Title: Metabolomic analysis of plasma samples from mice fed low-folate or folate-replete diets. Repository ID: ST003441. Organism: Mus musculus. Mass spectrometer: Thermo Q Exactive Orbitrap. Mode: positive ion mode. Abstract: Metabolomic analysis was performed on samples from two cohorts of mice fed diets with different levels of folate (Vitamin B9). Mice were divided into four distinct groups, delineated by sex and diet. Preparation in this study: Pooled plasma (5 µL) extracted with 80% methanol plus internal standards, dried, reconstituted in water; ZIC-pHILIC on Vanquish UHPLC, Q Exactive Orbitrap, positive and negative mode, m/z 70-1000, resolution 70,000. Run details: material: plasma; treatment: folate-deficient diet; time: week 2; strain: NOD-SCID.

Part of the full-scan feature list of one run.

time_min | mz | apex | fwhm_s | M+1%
16.65 | 164.067 | 8.6e4 | 53 | -
16.67 | 146.980 | 6.5e5 | 203 | -
16.67 | 276.196 | 3.7e5 | 194 | -
16.71 | 172.133 | 7.4e5 | 181 | -
16.71 | 189.149 | 1.0e5 | 287 | -
16.71 | 233.968 | 9.7e4 | 97 | -
16.75 | 168.069 | 3.1e5 | 31 | -
16.75 | 172.153 | 9.8e4 | 86 | -
16.79 | 212.081 | 1.1e5 | 22 | -
16.79 | 142.086 | 1.0e5 | 48 | -
16.83 | 212.087 | 2.4e5 | 24 | -
16.85 | 135.107 | 2.7e5 | 25 | -
16.87 | 109.101 | 1.9e5 | 162 | -
16.87 | 135.061 | 1.4e5 | 13 | -
16.89 | 193.095 | 2.5e5 | 133 | -
16.89 | 163.133 | 1.4e5 | 147 | -
16.89 | 212.013 | 1.3e5 | 56 | -
16.91 | 135.060 | 1.8e5 | 204 | -
16.95 | 202.180 | 2.2e5 | 176 | -
16.95 | 422.868 | 8.7e4 | 16 | -
16.97 | 274.944 | 1.2e5 | 95 | -
17.03 | 168.138 | 1.9e5 | 158 | -
17.05 | 135.097 | 2.7e5 | 43 | -
17.05 | 189.113 | 1.2e5 | 206 | -
17.07 | 155.107 | 3.0e5 | 165 | -
17.07 | 143.040 | 1.9e5 | 123 | -
17.07 | 212.109 | 1.1e5 | 23 | -
17.09 | 257.149 | 1.4e5 | 140 | -
17.09 | 113.071 | 1.2e5 | 75 | -
17.09 | 406.202 | 1.1e5 | 14 | -
17.09 | 137.108 | 9.7e4 | 35 | -
17.11 | 251.054 | 1.8e5 | 111 | -
17.13 | 135.061 | 1.3e5 | 10 | -
17.13 | 173.137 | 9.3e4 | 37 | -
17.15 | 351.937 | 1.4e5 | 152 | -
17.15 | 154.044 | 9.9e4 | 125 | -
17.17 | 235.913 | 1.5e5 | 131 | -
17.19 | 118.086 | 1.2e6 | 36 | -
17.19 | 252.049 | 2.1e5 | 113 | -
17.19 | 158.154 | 2.0e5 | 177 | -
17.19 | 241.155 | 1.3e5 | 142 | -
17.19 | 103.955 | 1.2e5 | 200 | -
17.23 | 135.097 | 2.9e5 | 10 | -
17.25 | 126.103 | 2.0e5 | 293 | -
17.25 | 400.244 | 1.7e5 | 206 | -
17.25 | 233.915 | 1.3e5 | 136 | -
17.25 | 212.081 | 1.1e5 | 28 | -
17.29 | 135.107 | 2.9e5 | 35 | -
17.29 | 212.106 | 2.4e5 | 36 | -
17.29 | 438.841 | 9.4e4 | 43 | -
17.35 | 244.933 | 1.1e5 | 60 | -
17.39 | 162.929 | 1.0e5 | 29 | -
17.39 | 192.131 | 1.0e5 | 77 | -
17.41 | 445.164 | 2.5e5 | 78 | -
17.41 | 374.903 | 2.4e5 | 74 | -
17.41 | 171.138 | 1.1e5 | 211 | -
17.43 | 74.096 | 1.1e5 | 161 | -
17.43 | 173.117 | 9.6e4 | 24 | -
17.45 | 118.086 | 1.1e6 | 31 | -
17.45 | 194.085 | 3.1e5 | 153 | -
17.45 | 202.922 | 1.5e5 | 36 | -
17.45 | 219.174 | 1.2e5 | 75 | -
17.45 | 125.107 | 8.6e4 | 39 | -
17.47 | 219.195 | 9.3e4 | 29 | -
17.47 | 212.015 | 8.7e4 | 13 | -
17.49 | 236.073 | 3.1e5 | 159 | -
17.51 | 139.050 | 1.3e5 | 160 | -
17.51 | 296.926 | 1.1e5 | 51 | -
17.53 | 128.071 | 1.3e5 | 189 | -
17.53 | 123.964 | 9.1e4 | 71 | -
17.55 | 202.934 | 1.0e5 | 6 | -
17.57 | 186.944 | 2.5e5 | 40 | -
17.57 | 164.930 | 1.6e5 | 62 | -
17.57 | 226.937 | 1.3e5 | 24 | -
17.59 | 290.884 | 1.8e5 | 7 | -
17.59 | 292.908 | 1.6e5 | 8 | -
17.59 | 250.891 | 1.5e5 | 12 | -
17.59 | 186.912 | 1.3e5 | 13 | -
17.59 | 268.893 | 1.0e5 | 17 | -
17.61 | 226.904 | 9.6e4 | 8 | -
17.61 | 203.053 | 8.7e4 | 39 | -
17.67 | 95.060 | 8.7e5 | 161 | -
17.67 | 235.080 | 5.7e5 | 126 | -
17.67 | 405.199 | 3.8e5 | 122 | -
17.67 | 135.097 | 3.0e5 | 29 | -
17.67 | 135.109 | 1.7e5 | 24 | -
17.67 | 228.007 | 9.8e4 | 6 | -
17.69 | 217.107 | 1.1e5 | 199 | -
17.71 | 166.098 | 2.0e5 | 189 | -
17.75 | 175.090 | 9.2e4 | 17 | -
17.77 | 166.975 | 1.2e6 | 30 | -
17.77 | 135.060 | 1.9e5 | 56 | -
17.77 | 153.132 | 1.2e5 | 147 | -
17.79 | 923.683 | 2.0e5 | 9 | -
17.83 | 128.961 | 8.3e5 | 16 | -
17.83 | 214.149 | 6.1e5 | 25 | -
17.83 | 159.088 | 2.8e5 | 14 | -
17.83 | 169.980 | 2.8e5 | 24 | -
17.83 | 84.963 | 2.1e5 | 6 | -
17.83 | 773.755 | 1.6e5 | 17 | -
17.85 | 213.110 | 1.2e6 | 22 | -
17.85 | 252.025 | 7.1e5 | 27 | -
17.85 | 296.051 | 4.7e5 | 29 | -
17.85 | 292.921 | 3.2e5 | 17 | -
17.85 | 135.107 | 3.0e5 | 32 | -
17.85 | 404.886 | 2.8e5 | 18 | -
17.85 | 823.794 | 2.4e5 | 12 | -
17.85 | 118.094 | 2.3e5 | 463 | -
17.85 | 135.143 | 2.0e5 | 75 | -
17.85 | 633.849 | 1.9e5 | 14 | -
17.85 | 203.223 | 1.3e5 | 21 | -
17.87 | 665.819 | 1.1e6 | 15 | -
17.87 | 466.856 | 1.0e6 | 15 | -
17.87 | 623.828 | 9.2e5 | 16 | -
17.87 | 101.060 | 8.8e5 | 369 | -
17.87 | 802.781 | 8.7e5 | 10 | -
17.87 | 382.879 | 7.3e5 | 16 | -
17.87 | 954.682 | 6.8e5 | 14 | -
17.87 | 128.945 | 6.8e5 | 16 | -
17.87 | 528.856 | 6.7e5 | 12 | -
17.87 | 687.800 | 6.2e5 | 13 | -
17.87 | 274.925 | 5.8e5 | 13 | -
17.87 | 793.764 | 4.6e5 | 14 | -
17.87 | 403.885 | 4.4e5 | 16 | -
17.87 | 822.740 | 4.3e5 | 13 | -
17.87 | 593.806 | 4.2e5 | 14 | -
17.87 | 235.128 | 4.1e5 | 23 | -
17.87 | 694.846 | 3.8e5 | 15 | -
17.87 | 655.831 | 3.7e5 | 12 | -
17.87 | 689.773 | 3.0e5 | 7 | -
17.87 | 465.886 | 3.0e5 | 15 | -
17.87 | 660.778 | 2.7e5 | 14 | -
17.87 | 509.349 | 2.4e5 | 13 | -
17.87 | 107.070 | 2.4e5 | 80 | -
17.87 | 624.330 | 2.3e5 | 12 | -
17.87 | 467.343 | 2.2e5 | 14 | -
17.87 | 739.312 | 2.0e5 | 13 | -
17.87 | 520.340 | 1.9e5 | 12 | -
17.87 | 292.908 | 1.9e5 | 9 | -
17.87 | 202.922 | 1.6e5 | 27 | -
17.87 | 142.967 | 1.1e5 | 13 | -
17.88 | 583.810 | 1.1e6 | 9 | -
17.88 | 115.112 | 1.0e6 | 122 | -
17.88 | 711.755 | 9.8e5 | 13 | -
17.88 | 342.886 | 8.9e5 | 15 | -
17.88 | 844.773 | 8.9e5 | 12 | -
17.88 | 285.029 | 7.8e5 | 18 | -
17.88 | 780.801 | 7.5e5 | 10 | -
17.88 | 667.792 | 5.8e5 | 12 | -
17.88 | 464.857 | 5.4e5 | 16 | -
17.88 | 864.782 | 5.2e5 | 12 | -
17.88 | 771.781 | 5.1e5 | 17 | -
17.88 | 751.772 | 5.1e5 | 14 | -
17.88 | 990.756 | 4.9e5 | 14 | -
17.88 | 950.737 | 4.8e5 | 13 | -
17.88 | 866.756 | 4.7e5 | 9 | -
17.88 | 559.855 | 4.3e5 | 10 | -
17.88 | 855.764 | 4.2e5 | 7 | -
17.88 | 817.719 | 3.8e5 | 15 | -
17.88 | 413.873 | 3.6e5 | 8 | -
17.88 | 340.860 | 3.5e5 | 15 | -
17.88 | 939.747 | 3.1e5 | 12 | -
17.88 | 758.818 | 2.9e5 | 7 | -
17.88 | 835.756 | 2.6e5 | 18 | -
17.88 | 180.964 | 2.3e5 | 30 | -
17.88 | 688.301 | 2.3e5 | 7 | -
17.88 | 275.033 | 2.2e5 | 9 | -
17.88 | 235.015 | 2.0e5 | 14 | -
17.88 | 115.095 | 2.0e5 | 17 | -
17.88 | 753.745 | 1.8e5 | 10 | -
17.88 | 75.200 | 1.4e5 | 10 | -
17.88 | 70.754 | 1.4e5 | 8 | -
17.90 | 393.864 | 1.3e6 | 12 | -
17.90 | 804.757 | 1.3e6 | 15 | -
17.90 | 906.775 | 1.2e6 | 13 | -
17.90 | 612.837 | 1.1e6 | 10 | -
17.90 | 477.846 | 1.0e6 | 14 | -
17.90 | 539.847 | 9.8e5 | 14 | -
17.90 | 625.786 | 9.6e5 | 14 | -
17.90 | 594.802 | 8.3e5 | 15 | -
17.90 | 656.801 | 7.1e5 | 12 | -
17.90 | 731.751 | 5.6e5 | 17 | -
17.90 | 948.765 | 5.0e5 | 10 | -
17.90 | 833.784 | 4.6e5 | 18 | -
17.90 | 709.782 | 4.4e5 | 15 | -
17.90 | 853.791 | 4.1e5 | 8 | -
17.90 | 542.322 | 4.1e5 | 8 | 37
17.90 | 932.702 | 4.0e5 | 17 | -
17.90 | 813.773 | 4.0e5 | 16 | -
17.90 | 610.864 | 3.9e5 | 18 | -
17.90 | 447.347 | 3.5e5 | 20 | -
17.90 | 877.746 | 3.0e5 | 8 | -
17.90 | 606.294 | 2.8e5 | 10 | -
17.90 | 762.764 | 2.8e5 | 13 | -
17.90 | 413.266 | 2.8e5 | 23 | -
17.90 | 795.736 | 2.7e5 | 12 | -
17.90 | 719.303 | 2.4e5 | 9 | -
17.90 | 712.256 | 1.7e5 | 8 | -
17.92 | 634.819 | 1.2e6 | 10 | -
17.92 | 550.838 | 1.1e6 | 12 | -
17.92 | 742.756 | 9.7e5 | 15 | -
17.92 | 749.800 | 8.6e5 | 9 | -
17.92 | 497.855 | 8.1e5 | 17 | 37
17.92 | 603.820 | 8.1e5 | 17 | -
17.92 | 928.757 | 7.9e5 | 15 | -
17.92 | 696.818 | 7.5e5 | 15 | -
17.92 | 360.878 | 6.7e5 | 10 | -
17.92 | 791.791 | 6.4e5 | 14 | -
17.92 | 601.847 | 6.1e5 | 13 | -
17.92 | 729.792 | 6.0e5 | 14 | -
17.92 | 784.734 | 5.8e5 | 14 | -
17.92 | 875.774 | 5.5e5 | 10 | -
17.92 | 643.837 | 5.4e5 | 17 | -
17.92 | 727.819 | 5.0e5 | 10 | -
17.92 | 769.809 | 4.4e5 | 10 | -
17.92 | 84.963 | 3.7e5 | 15 | -
17.92 | 811.801 | 3.6e5 | 15 | -
17.92 | 959.755 | 3.5e5 | 13 | -
17.92 | 778.828 | 3.2e5 | 10 | -
17.92 | 500.329 | 3.1e5 | 10 | -
17.92 | 674.836 | 2.8e5 | 9 | -
17.92 | 626.289 | 2.7e5 | 10 | -
17.92 | 890.702 | 2.5e5 | 7 | -
17.92 | 248.931 | 2.3e5 | 15 | -
17.92 | 848.717 | 2.2e5 | 9 | -
17.92 | 414.361 | 1.9e5 | 7 | -
17.92 | 214.028 | 1.6e5 | 25 | -
17.92 | 73.195 | 1.1e5 | 13 | -
17.94 | 800.810 | 1.0e6 | 13 | -
17.94 | 526.883 | 1.0e6 | 17 | -
17.94 | 678.767 | 9.1e5 | 13 | -
17.94 | 707.810 | 8.9e5 | 14 | -
17.94 | 645.810 | 7.8e5 | 12 | -
17.94 | 884.792 | 7.4e5 | 13 | -
17.94 | 826.738 | 7.2e5 | 16 | -
17.94 | 968.775 | 6.4e5 | 15 | -
17.94 | 685.827 | 5.8e5 | 14 | -
17.94 | 886.764 | 4.0e5 | 13 | -
17.94 | 740.782 | 3.8e5 | 14 | -
17.94 | 526.831 | 3.7e5 | 14 | -
17.94 | 976.666 | 3.4e5 | 10 | -
17.94 | 677.312 | 3.3e5 | 6 | 89
17.94 | 897.755 | 2.9e5 | 10 | -
17.94 | 815.746 | 2.9e5 | 10 | -
17.94 | 888.738 | 2.5e5 | 7 | -
17.94 | 73.196 | 2.4e5 | 15 | -
17.94 | 700.796 | 2.3e5 | 12 | -
17.94 | 837.721 | 2.2e5 | 13 | -
17.94 | 517.865 | 2.0e5 | 7 | -
17.94 | 488.868 | 1.7e5 | 7 | -
17.96 | 561.828 | 1.3e6 | 12 | -
17.96 | 572.805 | 6.9e5 | 14 | -
17.96 | 718.801 | 6.6e5 | 13 | -
17.96 | 234.930 | 6.3e5 | 9 | -
17.96 | 274.926 | 6.1e5 | 9 | -
17.96 | 917.766 | 5.0e5 | 7 | -
17.96 | 824.765 | 4.1e5 | 10 | -
17.96 | 455.864 | 3.5e5 | 15 | -
17.96 | 340.903 | 3.4e5 | 16 | -
17.96 | 193.081 | 3.3e5 | 17 | -
17.96 | 317.997 | 1.9e5 | 24 | -
17.96 | 316.920 | 1.8e5 | 12 | -
17.96 | 150.121 | 1.5e5 | 20 | -
17.96 | 228.196 | 1.4e5 | 9 | -
17.98 | 870.701 | 7.1e5 | 13 | -
17.98 | 235.012 | 2.8e5 | 17 | -
18.00 | 128.943 | 3.8e5 | 22 | -
18.00 | 128.966 | 3.2e5 | 14 | -
18.00 | 128.941 | 2.7e5 | 24 | -
18.00 | 275.029 | 2.4e5 | 17 | -
18.00 | 359.895 | 2.2e5 | 16 | -
18.00 | 659.275 | 1.9e5 | 8 | -
18.00 | 286.928 | 1.8e5 | 14 | -
18.02 | 128.963 | 5.5e5 | 15 | -
18.02 | 234.905 | 5.0e5 | 7 | -
18.02 | 172.152 | 1.1e5 | 27 | -
18.04 | 128.938 | 3.8e5 | 18 | -
18.04 | 91.075 | 2.0e5 | 86 | -
18.04 | 253.059 | 1.9e5 | 13 | -
18.04 | 123.055 | 1.8e5 | 13 | -
18.04 | 144.066 | 1.1e5 | 119 | -
18.06 | 256.059 | 3.8e5 | 8 | -
18.06 | 100.076 | 2.3e5 | 140 | -
18.06 | 192.131 | 1.1e5 | 119 | -
18.08 | 128.916 | 9.3e5 | 12 | -
18.10 | 166.098 | 1.6e5 | 115 | -
18.10 | 150.027 | 1.6e5 | 126 | -
18.12 | 194.115 | 4.1e5 | 15 | -
18.12 | 199.181 | 1.2e5 | 107 | -
18.15 | 135.096 | 2.8e5 | 10 | -
18.15 | 153.132 | 1.6e5 | 47 | -
18.15 | 597.807 | 1.2e5 | 5 | -
18.17 | 364.900 | 7.0e5 | 14 | -
18.17 | 430.872 | 5.0e5 | 13 | -
18.17 | 202.180 | 2.3e5 | 114 | -
18.17 | 219.174 | 1.4e5 | 113 | -
18.17 | 257.936 | 1.4e5 | 14 | -
18.17 | 408.890 | 1.3e5 | 9 | -
18.19 | 192.965 | 6.4e5 | 13 | -
18.19 | 470.865 | 3.9e5 | 12 | -
18.19 | 152.972 | 3.7e5 | 14 | -
18.19 | 536.837 | 3.0e5 | 11 | -
18.19 | 218.944 | 2.3e5 | 11 | -
18.19 | 323.907 | 1.2e5 | 8 | -
18.19 | 158.118 | 1.1e5 | 110 | -
18.19 | 151.112 | 9.1e4 | 48 | -
18.21 | 748.765 | 1.1e5 | 7 | -
18.23 | 228.007 | 5.7e5 | 14 | -
18.23 | 111.979 | 1.9e5 | 13 | -
18.23 | 642.800 | 1.6e5 | 9 | -
18.23 | 203.223 | 1.3e5 | 109 | -
18.23 | 182.949 | 1.2e5 | 12 | -
18.23 | 208.155 | 1.1e5 | 111 | -
18.23 | 440.838 | 1.1e5 | 7 | -
18.23 | 130.159 | 8.9e4 | 113 | -
18.25 | 124.087 | 7.1e5 | 135 | -
18.25 | 568.784 | 2.2e5 | 12 | -
18.25 | 308.934 | 1.7e5 | 10 | -
18.25 | 348.926 | 1.5e5 | 10 | -
18.25 | 414.898 | 1.4e5 | 8 | -
18.25 | 252.890 | 1.4e5 | 8 | -
18.25 | 418.856 | 1.1e5 | 6 | -
18.25 | 520.863 | 1.0e5 | 5 | -
18.25 | 330.876 | 9.2e4 | 5 | -
18.25 | 189.113 | 9.0e4 | 111 | -
18.27 | 356.856 | 7.0e5 | 17 | -
18.27 | 462.820 | 3.2e5 | 13 | -
18.27 | 242.963 | 2.6e5 | 11 | -
18.27 | 334.874 | 1.4e5 | 12 | -
18.27 | 454.891 | 1.3e5 | 6 | -
18.27 | 163.092 | 1.2e5 | 15 | -
18.27 | 268.902 | 1.0e5 | 17 | -
18.29 | 184.920 | 7.1e5 | 15 | -
18.29 | 396.848 | 5.3e5 | 13 | -
18.29 | 502.813 | 2.2e5 | 14 | -
18.29 | 138.919 | 1.8e5 | 29 | -
18.29 | 584.759 | 1.6e5 | 11 | -
18.31 | 412.822 | 3.0e5 | 36 | -
18.31 | 518.787 | 1.4e5 | 12 | -
18.31 | 212.104 | 1.1e5 | 12 | -
18.31 | 674.747 | 1.0e5 | 7 | -
18.33 | 266.866 | 9.6e5 | 16 | -
18.33 | 478.794 | 2.5e5 | 31 | -
18.33 | 292.882 | 1.4e5 | 20 | -
18.33 | 97.006 | 1.2e5 | 13 | -
18.33 | 130.952 | 1.2e5 | 16 | -
18.33 | 600.732 | 1.1e5 | 13 | -
18.33 | 249.185 | 1.1e5 | 22 | -
18.35 | 306.858 | 8.2e5 | 34 | -
18.35 | 372.830 | 4.7e5 | 32 | -
18.35 | 115.095 | 1.5e5 | 114 | -
18.35 | 268.864 | 1.4e5 | 19 | -
18.37 | 200.894 | 5.3e5 | 16 | -
18.37 | 141.110 | 4.7e5 | 21 | -
18.37 | 388.804 | 3.6e5 | 26 | -
18.37 | 165.114 | 1.2e5 | 114 | -
18.37 | 80.954 | 1.2e5 | 17 | -
18.37 | 197.172 | 9.3e4 | 17 | -
18.39 | 229.120 | 3.4e5 | 20 | -
18.39 | 428.796 | 3.0e5 | 26 | -
18.39 | 224.913 | 2.7e5 | 19 | -
18.39 | 195.040 | 2.0e5 | 17 | -
18.39 | 127.953 | 1.3e5 | 13 | -
18.41 | 494.768 | 2.3e5 | 30 | -
18.41 | 232.040 | 1.5e5 | 24 | -
18.41 | 300.811 | 1.4e5 | 13 | -
18.41 | 308.856 | 1.3e5 | 31 | -
18.41 | 390.802 | 1.2e5 | 22 | -
18.41 | 374.828 | 1.1e5 | 20 | -
18.41 | 180.871 | 1.1e5 | 14 | -
18.41 | 550.735 | 1.1e5 | 18 | -
18.41 | 406.775 | 1.0e5 | 16 | -
18.43 | 216.868 | 3.0e5 | 13 | -
18.43 | 284.837 | 2.1e5 | 17 | -
18.43 | 444.770 | 1.9e5 | 25 | -
18.43 | 143.927 | 1.5e5 | 12 | -
18.43 | 534.761 | 1.3e5 | 29 | -
18.43 | 706.697 | 8.8e4 | 24 | -
18.45 | 282.839 | 8.4e5 | 22 | -
18.45 | 173.058 | 6.0e5 | 20 | -
18.45 | 322.832 | 5.5e5 | 28 | -
18.45 | 298.813 | 4.4e5 | 17 | -
18.45 | 96.928 | 4.2e5 | 17 | -
18.45 | 338.806 | 3.6e5 | 18 | -
18.45 | 158.154 | 2.1e5 | 119 | -
18.45 | 218.103 | 1.9e5 | 37 | -
18.45 | 324.830 | 1.3e5 | 23 | -
18.45 | 429.240 | 1.0e5 | 46 | -
18.45 | 240.887 | 9.8e4 | 22 | -
18.45 | 488.760 | 9.4e4 | 23 | -
18.47 | 87.044 | 1.7e5 | 113 | -
18.47 | 210.089 | 1.6e5 | 24 | -
18.47 | 74.096 | 1.3e5 | 113 | -
18.47 | 160.967 | 1.2e5 | 32 | -
18.47 | 288.007 | 1.1e5 | 25 | -
18.47 | 460.744 | 9.8e4 | 16 | -
18.47 | 116.115 | 9.2e4 | 58 | -
18.47 | 466.777 | 9.0e4 | 10 | -
18.49 | 404.777 | 2.5e5 | 20 | -
18.49 | 420.751 | 1.4e5 | 17 | -
